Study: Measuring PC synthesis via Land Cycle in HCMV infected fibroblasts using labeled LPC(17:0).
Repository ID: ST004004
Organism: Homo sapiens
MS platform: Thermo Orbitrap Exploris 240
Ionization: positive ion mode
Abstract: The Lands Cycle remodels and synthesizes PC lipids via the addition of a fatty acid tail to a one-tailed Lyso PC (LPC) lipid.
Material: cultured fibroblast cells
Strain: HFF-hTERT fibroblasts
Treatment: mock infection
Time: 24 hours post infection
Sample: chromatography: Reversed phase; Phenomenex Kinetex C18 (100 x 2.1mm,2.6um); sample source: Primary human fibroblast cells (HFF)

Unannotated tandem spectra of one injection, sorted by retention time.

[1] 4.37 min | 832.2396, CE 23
618.451	10
506.735	9
429.089	23
415.038	16
397.933	11
385.138	9
360.430	9
359.029	9
355.070	100
299.062	32
281.052	14
239.095	13
228.967	17
221.084	9
103.865	8

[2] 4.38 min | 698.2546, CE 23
658.520	49
559.947	51
492.078	55
486.368	53
471.379	47
369.123	93
341.365	59
314.792	49
307.048	51
295.103	100
221.085	81
202.089	90
111.124	45
99.984	47
87.982	62
80.948	53

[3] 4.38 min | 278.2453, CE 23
278.245	100
248.971	15
228.972	18
228.960	24
145.075	15
139.913	15
136.936	13
97.079	14
82.109	14
62.950	14

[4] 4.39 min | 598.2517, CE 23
598.251	100
585.197	3
552.245	10
537.148	6
530.263	3
356.987	3
348.690	3
249.173	3
184.073	4
176.986	3
135.859	3
124.087	3
97.910	3
72.998	3

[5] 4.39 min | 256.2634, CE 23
256.263	100

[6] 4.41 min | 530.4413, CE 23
521.839	10
471.248	34
389.296	18
389.268	100
286.782	10
284.131	9
269.225	11
146.983	10
128.169	10
112.115	10
103.039	43
62.927	10

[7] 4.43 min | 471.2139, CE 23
471.214	100
228.973	8
220.235	5
203.082	4
202.078	32
97.028	5
52.901	5

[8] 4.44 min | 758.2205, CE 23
758.224	9
568.796	7
503.107	81
429.089	79
415.037	46
359.029	52
355.070	46
341.018	18
299.062	100
295.104	10
281.051	49
239.096	19
228.967	11
225.043	17
221.085	22
203.084	7
202.078	34
149.045	15

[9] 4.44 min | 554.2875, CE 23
413.269	100
357.147	5
296.935	6
206.814	5
202.078	41
160.894	5
96.084	5

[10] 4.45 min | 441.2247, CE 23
441.224	100
252.807	2
228.966	4
175.909	2
64.007	2

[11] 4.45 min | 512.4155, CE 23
495.390	83
469.232	47
420.047	36
389.891	46
327.201	83
237.259	35
228.972	47
228.960	46
227.881	43
221.188	33
184.073	100
177.112	52
133.086	76
111.888	34
89.060	86
86.117	32

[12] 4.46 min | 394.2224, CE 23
378.276	54
307.083	58
228.968	100
188.206	57
74.971	60

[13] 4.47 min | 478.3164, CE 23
374.746	53
309.291	56
228.964	100
210.049	57
198.199	60
109.859	65
63.954	59

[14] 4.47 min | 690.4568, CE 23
618.329	60
578.642	46
228.968	58
202.089	100
78.982	46
78.926	47

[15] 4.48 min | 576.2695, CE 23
576.265	61
533.227	100
487.223	16
435.251	41
207.780	12
195.144	11
193.894	12
164.008	15
126.847	11

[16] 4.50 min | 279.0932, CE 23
279.093	100
136.864	4
99.997	4
97.875	4
96.896	3

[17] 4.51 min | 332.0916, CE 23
332.092	100
305.682	1
228.967	4
164.030	1
159.839	1
116.073	1

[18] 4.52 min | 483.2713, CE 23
483.272	100
421.907	2
419.899	2
385.270	4
335.769	3
267.011	3
243.250	2
232.253	3
228.966	7
202.089	6
183.020	3
132.076	3
130.931	3
129.960	3
112.972	2
94.915	3

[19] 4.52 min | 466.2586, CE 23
399.477	47
345.995	42
228.963	100
202.089	67
76.058	35
51.974	39

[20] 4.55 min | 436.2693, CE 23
251.291	53
228.964	100
224.069	51
103.858	51

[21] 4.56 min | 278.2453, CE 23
278.245	100
262.273	14
202.089	20
112.975	12
100.926	11
94.095	12
57.957	11
54.992	11

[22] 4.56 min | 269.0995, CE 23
269.099	100

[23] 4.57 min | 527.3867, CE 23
527.384	19
509.375	6
484.251	38
387.291	5
386.276	6
202.066	6
184.073	100
164.008	12

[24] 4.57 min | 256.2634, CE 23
256.263	100

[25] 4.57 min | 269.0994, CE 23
269.099	100
263.016	34
228.961	45
80.012	32

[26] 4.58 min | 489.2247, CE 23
489.225	100
228.972	3
202.066	5
170.031	3
113.069	2
97.892	3
72.105	2

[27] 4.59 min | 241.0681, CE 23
241.068	100
131.123	11
73.911	13

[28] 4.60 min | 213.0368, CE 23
201.920	100
86.975	79
55.981	70

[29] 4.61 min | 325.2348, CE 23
325.235	100
192.012	3
119.965	3

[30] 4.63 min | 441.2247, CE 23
441.224	100
423.813	2
244.032	2
211.968	2
163.809	2
75.995	1

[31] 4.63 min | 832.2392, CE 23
685.984	7
445.991	8
429.088	21
415.036	11
359.026	7
355.070	100
299.062	32
295.104	8
281.051	12
239.096	14
228.965	16
221.084	11
134.153	7

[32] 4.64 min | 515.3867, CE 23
515.386	17
184.073	100

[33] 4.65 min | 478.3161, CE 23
448.265	52
288.703	52
228.958	53
202.089	100
169.890	51
106.124	54
105.897	52
94.866	64
72.896	51

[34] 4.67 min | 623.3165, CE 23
623.316	100
498.456	2
443.252	18
365.279	3
283.019	8
228.971	5
228.958	3
185.077	4
184.073	33
130.829	3
111.981	2
71.988	2
70.917	2

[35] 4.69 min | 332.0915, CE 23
332.092	100
189.212	2
146.075	3
137.872	2
125.942	2
113.054	2
103.076	2
91.971	2

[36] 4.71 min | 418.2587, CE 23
229.965	49
228.964	91
202.089	100
199.712	47
173.713	45
123.392	44
74.441	52
56.672	47

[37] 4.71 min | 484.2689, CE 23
484.275	100
467.357	14
415.420	12
292.986	12
256.738	10
249.919	10
228.972	13
228.960	12
171.954	9
89.060	16
81.016	10

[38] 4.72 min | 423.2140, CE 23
423.214	100
265.103	2
227.024	2
184.073	2
86.869	2
78.923	2
66.962	2

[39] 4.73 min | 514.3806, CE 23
514.379	5
184.073	100

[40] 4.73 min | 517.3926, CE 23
517.392	27
499.383	5
228.967	6
202.089	6
186.078	24
185.077	32
184.073	100

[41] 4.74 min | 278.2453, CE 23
278.245	100
240.070	8
228.965	10
144.166	9

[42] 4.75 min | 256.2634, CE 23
256.263	100

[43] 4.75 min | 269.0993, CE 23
269.099	100

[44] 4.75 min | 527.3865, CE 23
527.386	100
509.375	17
484.252	11
228.968	7
216.055	4
202.089	6
184.073	82
104.107	41

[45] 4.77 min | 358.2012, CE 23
358.204	100
62.066	93

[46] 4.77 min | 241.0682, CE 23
241.068	100
228.969	48
212.860	31
154.001	31
135.100	30
112.058	33
76.099	34

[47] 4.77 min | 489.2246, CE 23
489.225	100
315.797	3
212.954	3
175.124	3
133.827	3
60.057	3

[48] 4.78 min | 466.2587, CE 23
267.933	57
234.855	54
228.968	100
202.089	93
52.047	54

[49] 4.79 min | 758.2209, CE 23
503.107	59
429.089	64
415.036	43
382.715	5
359.029	38
355.069	41
341.018	12
299.062	100
295.103	14
281.051	36
239.095	20
228.971	8
225.043	10
221.085	19
202.089	9
167.055	13
149.045	11
99.973	6

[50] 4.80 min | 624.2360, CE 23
342.983	11
228.971	17
184.073	100
88.978	12
83.956	10

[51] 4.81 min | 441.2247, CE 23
441.224	100
432.265	2
425.720	1
301.677	2
277.114	2
228.964	2
210.185	1
71.053	1

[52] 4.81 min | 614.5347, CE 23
548.614	28
495.154	23
415.253	56
357.068	28
185.076	32
184.073	100
181.232	23
177.112	38
160.046	26
133.086	55
120.051	24

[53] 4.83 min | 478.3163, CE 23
332.321	50
324.862	25
265.266	28
228.967	45
146.982	100
82.949	25
81.926	21
60.028	22

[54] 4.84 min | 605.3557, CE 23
537.368	100
520.555	13
501.038	11
478.296	38
458.688	14
451.221	10
411.844	11
394.317	11
335.228	11
267.113	30
228.968	24
182.781	11
153.947	10
104.107	24
70.000	11

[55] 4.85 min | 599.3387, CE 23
599.339	100
553.335	19
494.260	5
493.283	10
458.779	4
302.126	4
255.290	4
202.089	7
184.073	27
133.086	4
118.100	4
117.135	3
104.107	81
102.942	4
89.060	4

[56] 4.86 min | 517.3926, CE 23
517.393	12
500.385	56
479.848	5
459.248	10
377.304	9
263.142	6
228.965	14
194.003	5
187.080	10
186.078	49
185.077	39
184.073	80
174.872	5
174.096	5
157.141	5
106.111	12
105.110	42
104.107	100

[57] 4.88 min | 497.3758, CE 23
497.376	100
479.333	1
438.302	2
202.089	1
185.077	1
184.073	2
104.107	1
86.096	1

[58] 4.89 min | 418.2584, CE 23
292.986	47
228.973	63
228.961	100
228.055	51
102.884	52
88.979	53
62.016	51

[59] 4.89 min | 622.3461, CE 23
537.367	31
519.225	23
518.225	5
267.113	9
228.961	8
208.039	4
202.089	6
202.066	7
184.073	100
104.107	12
88.978	4

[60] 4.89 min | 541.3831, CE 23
541.383	100
456.251	2
372.690	2
289.138	11
271.127	5
184.073	2
154.083	2
125.014	2
85.964	2

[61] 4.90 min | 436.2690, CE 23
228.964	100
202.089	71
168.211	45
166.919	41
77.063	37

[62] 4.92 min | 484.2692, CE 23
484.275	100
481.860	8
423.225	8
397.999	8
286.157	9
202.089	15
198.168	8
192.868	7
189.823	8
144.151	8
92.940	8
81.017	7

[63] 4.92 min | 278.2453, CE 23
278.245	100
228.973	9
228.961	14
217.088	7
182.030	7
178.928	7
88.884	8
60.076	8

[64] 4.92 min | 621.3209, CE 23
621.322	49
574.309	5
553.333	7
518.221	100
514.256	5
290.008	5
267.113	35
228.968	11
208.040	11
202.089	8
184.073	16
104.107	6

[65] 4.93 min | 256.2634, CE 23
256.263	100

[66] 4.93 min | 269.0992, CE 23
269.099	100
242.764	1
228.970	2

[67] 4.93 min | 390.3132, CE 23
304.132	61
228.964	100
151.900	58
137.028	63
119.009	61
111.857	57
109.936	65

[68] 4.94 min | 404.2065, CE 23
341.784	96
318.297	97
225.900	97
149.910	98
86.059	89
77.093	100
54.995	93

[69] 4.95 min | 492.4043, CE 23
228.960	100
88.905	65
56.907	73

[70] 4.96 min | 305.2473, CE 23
305.247	100
259.242	29
228.965	19
176.181	10
136.829	11
88.978	17

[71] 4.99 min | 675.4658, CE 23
416.177	4
327.104	5
202.089	6
184.073	100
88.978	4

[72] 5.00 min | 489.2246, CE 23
489.225	100
471.239	3
418.998	2
416.959	3
415.177	4
377.188	3
323.186	2
267.123	8
228.966	4
209.168	2
97.852	2
73.904	2
57.951	2

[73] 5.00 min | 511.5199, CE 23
494.352	5
493.348	46
451.219	7
258.110	4
185.077	27
184.073	100
105.110	18
104.107	91

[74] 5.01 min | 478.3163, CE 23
332.322	65
228.965	100
168.028	39
103.978	46
87.032	39
84.943	37
